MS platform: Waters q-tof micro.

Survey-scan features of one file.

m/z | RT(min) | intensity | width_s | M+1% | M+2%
790.557 | 7.86 | 2.0e3 | 19 | - | -
763.581 | 7.86 | 1.5e3 | 3 | - | -
983.790 | 7.86 | 1.9e3 | 6 | - | -
747.608 | 7.86 | 1.7e3 | 3 | 75 | -
1006.818 | 7.87 | 5.3e3 | 2 | - | -
1018.862 | 7.87 | 2.3e3 | 4 | - | -
906.775 | 7.87 | 2.1e3 | 2 | - | -
882.711 | 7.87 | 1.7e3 | 3 | - | -
933.737 | 7.87 | 1.7e3 | 2 | - | -
911.774 | 7.87 | 1.6e3 | 1 | - | -
962.816 | 7.87 | 3.7e3 | 9 | - | -
825.690 | 7.87 | 2.3e3 | 2 | 36 | -
938.801 | 7.87 | 2.0e3 | 3 | - | -
932.817 | 7.87 | 1.8e3 | 2 | - | -
908.723 | 7.87 | 1.5e3 | 1 | 40 | -
820.737 | 7.87 | 7.1e3 | 3 | - | -
999.761 | 7.87 | 1.8e3 | 4 | - | -
997.758 | 7.88 | 4.7e3 | 7 | - | -
980.854 | 7.88 | 3.0e3 | 4 | 35 | -
822.744 | 7.88 | 2.1e3 | 1 | - | -
708.509 | 7.88 | 1.4e3 | 8 | 46 | -
837.753 | 7.88 | 1.7e3 | 4 | - | -
186.222 | 7.88 | 1.4e3 | 8 | - | -
841.676 | 7.88 | 1.4e3 | 2 | - | -
936.800 | 7.89 | 3.9e3 | 14 | - | -
850.763 | 7.89 | 1.5e3 | 5 | - | -
1018.846 | 7.89 | 1.4e3 | 5 | - | -
954.835 | 7.89 | 4.5e3 | 6 | - | -
1005.781 | 7.89 | 1.8e3 | 1 | - | -
980.837 | 7.89 | 1.6e3 | 2 | - | -
886.784 | 7.90 | 1.1e4 | 7 | - | -
933.726 | 7.90 | 2.1e3 | 2 | - | -
371.354 | 7.90 | 1.4e3 | 3 | - | -
891.740 | 7.90 | 3.5e3 | 7 | - | -
604.537 | 7.90 | 1.9e3 | 5 | - | -
780.763 | 7.90 | 1.4e3 | 2 | - | -
716.634 | 7.90 | 8.9e3 | 2 | 56 | 18
721.591 | 7.90 | 4.0e3 | 2 | 42 | -
1077.934 | 7.90 | 1.7e3 | 3 | - | -
893.701 | 7.91 | 9.6e3 | 2 | - | -
